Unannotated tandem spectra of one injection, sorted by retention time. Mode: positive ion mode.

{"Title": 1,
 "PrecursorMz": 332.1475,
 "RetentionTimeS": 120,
 "peaks": [[149.062,100],[317.203,35],[120.100,33],[127.076,31],[271.284,30],[297.281,30],[267.119,29],[150.069,27],[261.142,27],[149.131,26],[313.169,23],[235.998,23],[137.062,22],[105.034,21],[165.126,20],[183.129,20],[166.091,19],[173.125,14],[324.195,9],[283.839,6]]}

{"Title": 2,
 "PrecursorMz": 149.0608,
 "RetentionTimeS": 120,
 "peaks": [[149.061,100],[130.020,63],[89.061,56],[93.031,52],[112.959,51],[131.069,48],[132.004,43],[118.026,27],[118.006,17],[115.897,5]]}

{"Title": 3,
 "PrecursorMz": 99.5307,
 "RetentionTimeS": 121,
 "peaks": [[98.983,100],[99.529,59],[99.006,44]]}

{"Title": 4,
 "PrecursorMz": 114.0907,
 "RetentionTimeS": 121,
 "peaks": [[114.092,100],[97.066,14],[95.951,13]]}

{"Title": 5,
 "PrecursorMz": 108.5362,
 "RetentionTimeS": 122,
 "peaks": [[87.010,100],[81.069,77],[90.945,77],[96.009,25],[107.015,14]]}

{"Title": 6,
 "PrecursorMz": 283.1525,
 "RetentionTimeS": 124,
 "peaks": [[270.237,100],[234.099,68],[207.058,65],[237.114,64],[257.062,55],[238.116,44],[267.200,38],[267.265,37],[182.992,34],[267.126,29],[237.138,24],[201.828,19]]}

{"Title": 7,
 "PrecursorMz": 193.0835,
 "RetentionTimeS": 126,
 "peaks": [[89.057,100],[120.084,77],[131.017,62],[88.011,56],[141.975,52],[135.045,51],[169.971,49],[157.083,33],[175.034,28]]}

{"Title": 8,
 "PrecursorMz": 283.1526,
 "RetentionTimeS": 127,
 "peaks": [[283.152,100],[144.095,36],[111.113,29],[250.142,28],[245.015,25],[281.136,23],[242.254,23],[242.117,22],[107.916,21],[239.062,21],[255.109,19],[223.087,19],[242.052,16],[80.949,15],[222.085,15],[209.100,15],[221.052,15],[265.183,10],[275.696,7],[207.101,5]]}

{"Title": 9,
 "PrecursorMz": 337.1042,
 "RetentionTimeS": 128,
 "peaks": [[337.108,100],[183.099,38],[184.039,37],[297.891,35],[321.106,34],[207.101,34],[258.144,30],[295.081,30],[188.126,29],[214.091,28],[250.076,25],[317.022,24],[331.223,24],[295.894,23],[296.089,22],[233.115,20],[320.173,18]]}

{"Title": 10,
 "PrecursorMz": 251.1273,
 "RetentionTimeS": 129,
 "peaks": [[251.124,100],[181.090,47],[173.080,41],[121.099,40],[152.066,40],[165.057,40],[164.147,39],[241.988,35],[186.111,33],[193.094,32],[143.116,14],[204.088,12],[159.953,11]]}

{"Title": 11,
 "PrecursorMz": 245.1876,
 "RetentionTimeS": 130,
 "peaks": [[86.098,100],[211.133,76],[245.189,75],[132.100,53],[142.067,47],[219.150,44],[129.103,44],[199.182,43],[229.174,42],[95.048,41],[144.100,41],[207.021,39],[209.117,39],[210.015,38],[219.017,37],[209.943,36],[229.119,34],[187.097,29],[206.053,29],[209.152,27],[218.259,17],[185.114,16]]}

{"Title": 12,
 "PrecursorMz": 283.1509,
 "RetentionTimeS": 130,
 "peaks": [[283.150,100],[124.038,53],[149.002,51],[267.144,50],[159.075,45],[261.007,44],[241.008,43],[183.099,41],[265.248,41],[199.118,18],[171.098,17]]}

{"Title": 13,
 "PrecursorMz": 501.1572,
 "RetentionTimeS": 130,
 "peaks": [[501.163,100],[498.789,38],[232.145,38],[281.143,36],[139.050,35],[137.062,34],[299.083,34],[256.094,34],[297.161,33],[336.125,33],[428.876,33],[459.954,33],[140.067,32],[241.048,32],[225.111,31],[283.150,31],[303.209,29],[332.088,29],[286.979,29],[217.051,28],[206.058,28],[338.118,27]]}

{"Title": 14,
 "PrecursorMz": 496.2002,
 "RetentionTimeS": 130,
 "peaks": [[185.079,100],[138.821,46],[187.089,35],[97.029,32],[347.133,31],[295.127,30],[182.084,27],[297.123,27],[223.095,26],[133.054,26],[145.114,26],[293.168,26],[431.180,26],[311.118,25],[335.659,25],[224.086,25],[268.130,25],[329.128,25],[252.108,24],[181.055,23],[345.081,23],[266.996,23]]}

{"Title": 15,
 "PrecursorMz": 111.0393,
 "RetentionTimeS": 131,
 "peaks": [[88.023,100],[79.016,99],[87.005,90],[97.031,88],[100.018,87],[99.014,81],[96.005,58],[83.046,46],[100.034,45]]}

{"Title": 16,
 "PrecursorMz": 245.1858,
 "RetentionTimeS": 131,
 "peaks": [[227.166,100],[86.094,91],[193.141,57],[209.112,57],[245.189,54],[163.074,51],[113.098,50],[203.130,46],[99.046,45],[198.137,45],[227.129,44],[141.052,42],[227.096,41],[221.111,40],[229.144,35],[153.087,33],[210.151,31],[127.882,29]]}

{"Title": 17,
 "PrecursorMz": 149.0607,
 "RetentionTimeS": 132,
 "peaks": [[149.059,100],[130.013,34],[141.092,34],[107.046,29],[88.931,28],[105.032,26]]}

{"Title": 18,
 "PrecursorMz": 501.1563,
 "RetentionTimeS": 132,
 "peaks": [[501.157,100],[186.092,39],[187.110,39],[251.130,38],[254.992,37],[201.044,35],[211.030,34],[213.124,33],[319.139,32],[361.169,30],[490.767,30],[181.049,26],[299.143,25],[496.004,25],[129.099,24],[211.106,24],[182.079,23],[332.208,23],[341.030,23],[168.062,23],[369.124,23],[240.978,22]]}

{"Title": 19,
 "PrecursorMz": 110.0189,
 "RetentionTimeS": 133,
 "peaks": [[87.005,100],[110.016,37],[108.079,33],[99.010,26],[97.011,25],[93.071,19],[99.968,15]]}

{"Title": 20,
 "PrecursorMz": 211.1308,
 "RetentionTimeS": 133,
 "peaks": [[149.059,100],[161.112,46],[195.125,40],[111.046,38],[193.082,35],[193.121,32],[175.092,31],[82.945,30],[105.032,30],[189.032,29],[154.095,27],[193.146,26],[123.079,24],[124.956,24],[125.980,24],[211.131,23],[153.053,21],[135.043,16],[197.162,16],[150.062,15],[195.063,7]]}

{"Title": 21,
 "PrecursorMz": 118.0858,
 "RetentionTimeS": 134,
 "peaks": [[118.087,100],[92.052,19]]}

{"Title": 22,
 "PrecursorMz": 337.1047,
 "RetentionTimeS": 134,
 "peaks": [[337.100,100],[268.075,37],[185.082,36],[275.030,33],[152.100,32],[319.284,32],[169.073,31],[198.182,31],[213.074,30],[303.126,30],[201.092,30],[167.063,29],[194.993,28],[297.130,28],[275.089,27],[99.090,26],[299.162,24],[263.034,24],[299.203,24],[150.067,22],[335.138,22],[175.044,21]]}

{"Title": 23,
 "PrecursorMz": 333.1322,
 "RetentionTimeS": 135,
 "peaks": [[149.059,100],[167.071,57],[150.854,22],[131.871,22],[137.062,22],[326.163,20],[131.051,19],[199.179,19],[319.299,18],[251.187,18],[240.092,18],[279.027,17],[215.104,17],[333.132,17],[173.130,16],[313.056,16],[213.074,15],[299.196,15],[316.124,15],[290.059,15],[272.057,14],[231.085,14]]}

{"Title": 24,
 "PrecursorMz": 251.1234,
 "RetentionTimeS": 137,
 "peaks": [[117.093,100],[84.965,97],[236.056,96],[131.085,95],[115.075,87],[193.080,85],[116.002,83],[101.061,79],[235.119,79],[235.046,77],[207.061,76],[216.132,76],[111.084,65],[210.116,65],[215.093,65],[96.089,63],[212.961,59],[217.139,44],[229.068,39],[175.134,32],[218.103,13]]}

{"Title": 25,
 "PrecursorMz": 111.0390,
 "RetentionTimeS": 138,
 "peaks": [[87.015,100],[88.024,90],[111.042,68],[99.014,54]]}

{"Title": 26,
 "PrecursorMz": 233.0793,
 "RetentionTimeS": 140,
 "peaks": [[233.079,100],[217.107,56],[210.099,32],[121.067,30],[155.068,30],[199.123,29],[99.066,28],[205.009,25],[214.146,25],[85.062,24],[173.080,24],[174.900,24],[183.912,23],[99.042,22],[215.125,22],[136.082,21],[139.106,21],[218.112,21],[129.053,18],[177.089,18]]}

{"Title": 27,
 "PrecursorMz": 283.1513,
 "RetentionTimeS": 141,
 "peaks": [[283.153,100],[107.093,26],[151.113,22],[125.058,19],[123.081,19],[223.096,19],[229.089,18],[85.102,17],[281.143,16],[271.998,14],[264.148,13],[128.988,13],[248.171,13],[265.073,12],[228.046,11],[252.045,11],[247.101,10],[263.970,7],[252.967,7],[279.781,6],[141.092,5],[165.126,4]]}

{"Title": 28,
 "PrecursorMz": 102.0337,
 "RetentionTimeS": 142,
 "peaks": [[97.029,100],[88.022,62],[79.016,46],[88.112,25]]}

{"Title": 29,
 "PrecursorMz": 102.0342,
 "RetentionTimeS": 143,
 "peaks": [[79.018,100],[88.024,79],[97.029,40],[100.034,26]]}

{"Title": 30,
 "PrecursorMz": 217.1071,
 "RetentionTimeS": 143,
 "peaks": [[217.104,100],[173.084,50],[199.093,49],[159.125,43],[127.069,42],[137.060,41],[199.115,39],[153.087,38],[133.061,37],[201.106,33],[128.118,31],[158.093,31],[182.119,30],[208.982,28],[181.083,27],[157.090,22],[177.039,22],[198.944,20]]}

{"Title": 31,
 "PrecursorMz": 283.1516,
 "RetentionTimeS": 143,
 "peaks": [[283.152,100],[102.058,26],[83.084,24],[126.103,23],[185.136,23],[155.072,22],[183.121,22],[245.081,21],[209.077,20],[173.093,19],[143.988,18],[121.040,18],[200.075,18],[247.999,18],[97.029,17],[98.977,16],[213.025,16],[230.132,16],[167.037,16],[177.105,14],[181.047,14],[208.026,13]]}

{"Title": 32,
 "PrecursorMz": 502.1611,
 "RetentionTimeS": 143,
 "peaks": [[502.162,100],[283.154,57],[181.051,52],[499.188,42],[167.115,41],[130.067,37],[317.107,37],[433.305,36],[304.096,35],[244.188,33],[275.129,32],[485.501,32],[123.041,31],[285.157,31],[192.048,30],[275.073,30],[333.031,30],[331.103,29],[237.007,27],[356.214,27],[448.111,27],[268.160,26]]}

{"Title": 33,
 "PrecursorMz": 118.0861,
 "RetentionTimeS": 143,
 "peaks": [[118.086,100],[118.106,20],[118.264,4]]}

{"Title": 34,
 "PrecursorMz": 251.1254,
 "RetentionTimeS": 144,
 "peaks": [[251.128,100],[230.086,15],[116.079,15],[211.068,15],[220.140,13],[214.120,12],[217.115,12],[107.085,11],[240.953,11],[181.130,10],[242.111,10],[209.157,10],[168.978,9],[218.048,9],[148.808,9],[193.082,9],[217.147,9],[192.092,8],[187.143,7],[123.083,7],[145.049,7],[186.097,6]]}

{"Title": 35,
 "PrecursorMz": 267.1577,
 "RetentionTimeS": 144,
 "peaks": [[267.155,100],[233.027,45],[125.103,42],[249.144,39],[127.071,38],[247.086,37],[205.112,36],[230.086,35],[215.749,35],[170.914,32],[253.923,32],[148.064,30],[251.121,30],[248.140,30],[249.115,30],[191.129,29],[179.073,29],[221.129,27],[113.964,27],[97.062,26],[251.048,25],[101.076,24]]}

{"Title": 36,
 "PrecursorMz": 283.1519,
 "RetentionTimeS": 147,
 "peaks": [[283.152,100],[167.107,29],[202.133,24],[226.117,23],[161.809,23],[250.076,23],[97.029,21],[115.083,19],[265.105,18],[138.100,17],[199.062,17],[154.055,17],[202.999,17],[222.874,16],[191.121,16],[267.129,16],[241.138,15],[281.146,15],[265.137,15],[266.155,15],[272.284,14],[174.091,13]]}

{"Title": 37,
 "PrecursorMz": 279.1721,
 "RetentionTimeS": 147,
 "peaks": [[279.172,100],[243.157,77],[243.123,71],[120.082,67],[123.085,59],[244.131,51],[97.060,43],[257.049,43],[268.069,43],[208.224,38],[257.085,38],[86.094,35],[243.077,35],[255.020,35],[207.147,34],[130.076,32],[155.088,32],[250.073,31],[203.087,30],[169.081,27],[237.102,27],[263.128,24]]}

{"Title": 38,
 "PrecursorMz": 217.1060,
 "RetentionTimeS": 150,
 "peaks": [[217.106,100],[109.100,70],[183.105,60],[101.064,58],[105.034,52],[155.068,52],[155.113,51],[180.111,49],[125.097,47],[183.059,43],[173.106,39],[107.089,38],[199.165,37],[210.952,37],[215.026,34],[199.095,32],[199.997,31],[173.075,30],[141.090,24]]}

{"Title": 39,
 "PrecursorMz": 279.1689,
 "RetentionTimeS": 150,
 "peaks": [[120.081,100],[243.124,79],[188.934,52],[207.138,46],[222.079,44],[262.155,43],[101.056,42],[130.158,42],[143.073,40],[205.081,40],[183.137,38],[86.095,37],[261.132,37],[121.084,36],[249.061,34],[178.088,34],[231.110,33],[250.938,33],[221.078,32],[90.022,32],[193.945,31],[206.992,31]]}

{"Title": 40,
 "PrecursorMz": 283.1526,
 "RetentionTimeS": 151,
 "peaks": [[283.154,100],[205.120,26],[265.144,24],[151.040,17],[263.179,17],[259.903,15],[127.042,14],[267.157,14],[115.079,14],[249.133,13],[185.157,12],[133.029,12],[228.981,12],[114.092,11],[194.843,10],[247.139,9],[95.051,6],[180.176,6],[279.821,4],[181.151,3]]}

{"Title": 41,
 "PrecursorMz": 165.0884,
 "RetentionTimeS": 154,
 "peaks": [[165.091,100],[140.039,48],[87.042,47],[123.078,47],[91.055,43],[144.069,39],[149.106,36],[149.075,30],[162.007,29],[97.029,24],[152.046,22]]}

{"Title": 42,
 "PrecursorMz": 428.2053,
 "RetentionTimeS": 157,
 "peaks": [[184.071,100],[428.207,76],[409.185,56],[141.071,54],[184.104,53],[364.148,53],[394.896,53],[426.187,50],[355.179,49],[330.145,48],[292.219,47],[386.136,47],[395.137,47],[220.051,46],[281.139,46],[238.012,45],[241.141,45],[296.161,45],[426.220,45],[251.095,44],[295.228,43],[147.063,43]]}

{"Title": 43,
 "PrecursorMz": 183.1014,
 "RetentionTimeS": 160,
 "peaks": [[183.098,100],[141.960,48],[123.043,42],[161.076,31],[166.098,27],[143.997,25],[172.088,25],[110.068,25],[173.065,25],[177.976,25],[97.064,24],[103.868,24],[133.086,24],[175.063,23],[155.065,23],[125.962,23],[103.053,21],[137.100,21],[159.970,21],[160.975,21],[120.091,21],[170.875,21]]}

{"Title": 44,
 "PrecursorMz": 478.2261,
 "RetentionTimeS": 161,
 "peaks": [[267.160,100],[115.039,87],[107.050,84],[238.073,79],[137.059,62],[133.052,60],[459.281,52],[467.270,51],[201.044,50],[211.071,47],[253.170,47],[275.119,46],[293.101,45],[183.099,45],[369.147,45],[251.124,44],[464.845,44],[173.099,42],[264.122,42],[299.155,42],[313.144,42],[409.158,42]]}

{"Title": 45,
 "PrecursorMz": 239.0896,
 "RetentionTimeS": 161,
 "peaks": [[239.088,100],[137.060,31],[122.891,31],[163.078,26],[223.197,24],[223.061,22],[223.131,22],[123.083,21],[196.022,20],[125.136,19],[111.115,18],[151.114,16],[123.112,15],[159.115,15]]}

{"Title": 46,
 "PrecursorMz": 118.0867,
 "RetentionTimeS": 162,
 "peaks": [[118.087,100],[100.026,11]]}

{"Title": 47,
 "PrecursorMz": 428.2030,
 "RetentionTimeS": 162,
 "peaks": [[428.203,100],[184.077,64],[332.182,44],[283.083,37],[297.020,37],[363.819,36],[104.105,36],[191.118,36],[295.180,35],[338.089,35],[163.074,34],[393.448,34],[422.653,34],[247.108,33],[167.114,32],[120.089,31],[177.020,31],[351.186,31],[254.100,31],[348.108,31],[129.103,30],[313.102,30]]}

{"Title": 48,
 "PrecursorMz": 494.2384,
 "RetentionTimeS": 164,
 "peaks": [[297.146,100],[279.135,64],[445.396,62],[321.084,58],[386.710,58],[132.084,55],[191.943,54],[123.043,52],[365.200,52],[291.139,51],[417.730,51],[280.136,49],[120.065,48],[457.272,48],[225.072,48],[199.073,47],[257.087,47],[473.171,47],[311.051,45],[211.079,44],[298.148,44],[295.136,43]]}

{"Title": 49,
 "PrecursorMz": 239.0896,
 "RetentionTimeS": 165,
 "peaks": [[239.092,100],[109.061,62],[89.063,59],[169.045,59],[182.092,59],[195.054,59],[195.137,56],[221.117,54],[223.161,53],[181.079,47],[231.055,47],[113.966,45],[163.079,45],[223.135,45],[213.094,44],[95.053,42],[194.042,40],[133.084,38],[181.050,38],[145.046,30],[153.092,28],[223.099,28]]}

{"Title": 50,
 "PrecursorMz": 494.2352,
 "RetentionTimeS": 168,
 "peaks": [[279.137,100],[211.072,57],[280.140,46],[315.158,44],[307.108,43],[237.090,42],[212.080,38],[200.081,34],[241.081,31],[281.137,28],[133.070,27],[171.150,27],[181.048,27],[188.904,26],[249.095,26],[283.163,26],[233.109,25],[402.106,25],[225.030,24],[226.114,23],[148.060,23],[316.152,23]]}

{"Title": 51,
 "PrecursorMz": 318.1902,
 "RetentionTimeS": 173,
 "peaks": [[301.167,100],[302.113,85],[271.107,71],[132.086,60],[127.107,59],[195.102,59],[266.142,59],[141.099,56],[175.097,56],[192.095,56],[267.204,56],[155.111,54],[283.163,53],[309.112,52],[99.040,51],[159.087,51],[123.083,50],[113.053,50],[86.079,49],[280.140,49],[210.774,48],[225.108,47]]}

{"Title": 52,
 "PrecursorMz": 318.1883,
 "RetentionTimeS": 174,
 "peaks": [[283.149,100],[265.144,80],[135.078,75],[217.153,67],[144.083,55],[145.090,53],[101.056,48],[316.177,47],[167.030,46],[253.100,46],[225.111,45],[267.132,45],[153.011,44],[301.129,43],[303.299,43],[149.058,42],[165.093,42],[254.151,42],[263.160,39],[314.130,39],[122.066,37],[130.072,37]]}

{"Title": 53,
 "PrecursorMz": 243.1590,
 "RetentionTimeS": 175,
 "peaks": [[101.062,100],[125.111,100],[212.112,99],[161.098,89],[143.107,88],[234.117,88],[119.084,87],[207.132,82],[147.079,81],[227.090,81],[129.056,80],[139.111,78],[125.094,77],[81.072,76],[211.097,76],[222.096,76],[239.019,76],[131.080,74],[143.049,73],[166.093,73],[195.143,73],[221.067,73]]}

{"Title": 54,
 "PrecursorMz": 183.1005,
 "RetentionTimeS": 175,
 "peaks": [[183.100,100],[159.968,79],[160.069,74],[117.021,70],[144.004,68],[119.083,59],[171.067,59],[165.177,55],[160.968,53],[169.078,51],[165.101,47],[162.067,45],[141.960,44],[107.083,43],[97.973,42],[149.097,42],[170.054,42],[167.053,40],[137.055,27],[181.093,23]]}

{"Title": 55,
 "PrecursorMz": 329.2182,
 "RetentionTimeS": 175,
 "peaks": [[329.218,100],[149.063,54],[211.077,39],[111.086,33],[241.941,31],[311.130,28],[242.127,28],[191.088,28],[155.113,26],[293.120,26],[116.073,26],[179.080,26],[235.092,25],[181.047,24],[197.114,24],[184.107,23],[206.184,23],[277.134,23],[223.105,22],[111.042,21],[177.118,21],[183.059,21]]}

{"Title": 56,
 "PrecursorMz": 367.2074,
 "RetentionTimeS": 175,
 "peaks": [[236.141,100],[218.126,91],[345.088,72],[99.042,63],[266.061,58],[284.160,54],[235.111,52],[293.168,51],[125.098,50],[120.095,48],[196.902,48],[274.147,48],[346.729,48],[255.093,47],[137.060,45],[155.108,44],[265.043,44],[273.042,44],[365.181,44],[201.035,43],[326.022,43],[348.430,43]]}

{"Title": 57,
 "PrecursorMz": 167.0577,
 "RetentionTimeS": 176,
 "peaks": [[149.046,100],[167.056,67],[120.082,14],[81.930,13],[124.100,13],[151.025,12],[119.084,12],[151.098,11],[150.042,11],[164.899,11],[149.021,10],[148.120,10],[107.050,9],[121.064,9],[84.961,8],[134.019,7]]}

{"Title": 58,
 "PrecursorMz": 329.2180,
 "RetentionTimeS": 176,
 "peaks": [[329.221,100],[311.124,54],[137.058,52],[155.108,51],[255.023,40],[205.062,34],[149.059,33],[200.084,31],[130.097,30],[151.082,30],[166.091,30],[229.065,30],[267.223,30],[245.900,29],[109.106,28],[116.071,27],[123.083,27],[127.109,27],[250.151,27],[175.117,27],[177.070,27],[185.133,27]]}

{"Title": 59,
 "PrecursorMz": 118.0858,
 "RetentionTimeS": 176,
 "peaks": [[118.085,100],[100.024,16],[95.043,6]]}

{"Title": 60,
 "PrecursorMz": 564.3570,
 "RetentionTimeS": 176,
 "peaks": [[564.360,100],[307.153,60],[547.325,50],[562.302,43],[323.151,38],[169.102,35],[267.154,33],[345.018,33],[514.358,32],[547.416,31],[329.128,30],[233.105,30],[407.177,29],[319.149,28],[321.136,28],[265.154,27],[504.005,27],[86.095,27],[384.142,27],[400.669,26],[279.242,25],[330.167,25]]}

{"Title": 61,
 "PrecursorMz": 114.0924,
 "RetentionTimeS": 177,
 "peaks": [[114.093,100],[83.536,60]]}

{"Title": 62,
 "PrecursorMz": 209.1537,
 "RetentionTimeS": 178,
 "peaks": [[123.085,100],[149.047,76],[133.104,70],[155.108,70],[145.099,66],[192.139,66],[165.047,65],[149.009,61],[167.051,61],[209.152,60],[134.102,55],[151.107,55],[109.104,54],[149.052,52],[163.028,52],[160.049,49],[168.054,48],[191.024,48],[135.080,47],[188.088,47],[131.083,46],[177.057,46]]}

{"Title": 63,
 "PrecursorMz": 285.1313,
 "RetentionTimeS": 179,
 "peaks": [[285.133,100],[115.081,26],[109.104,20],[145.104,19],[223.129,18],[101.054,18],[250.189,18],[265.251,16],[241.039,16],[240.031,16],[267.174,15],[233.115,15],[207.138,14],[221.155,14],[242.244,14],[251.125,14],[125.060,14],[175.080,14],[265.150,14],[249.174,14],[283.113,13],[257.107,13]]}

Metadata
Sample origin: Homo sapiens
Acquired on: maXis
Study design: Skin swabs from a single volunteer were collected at psoriasis lesions and at nearby healthy skin to compare skin metabolites. The design is a pilot observational comparison of lesional versus healthy skin, with blanks and empty swabs.
Run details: clinical group: psoriasis; material: skin swab; method: C18 reverse phase, ESI positive, maXis; extract: ethanol-water (1:1)
Project: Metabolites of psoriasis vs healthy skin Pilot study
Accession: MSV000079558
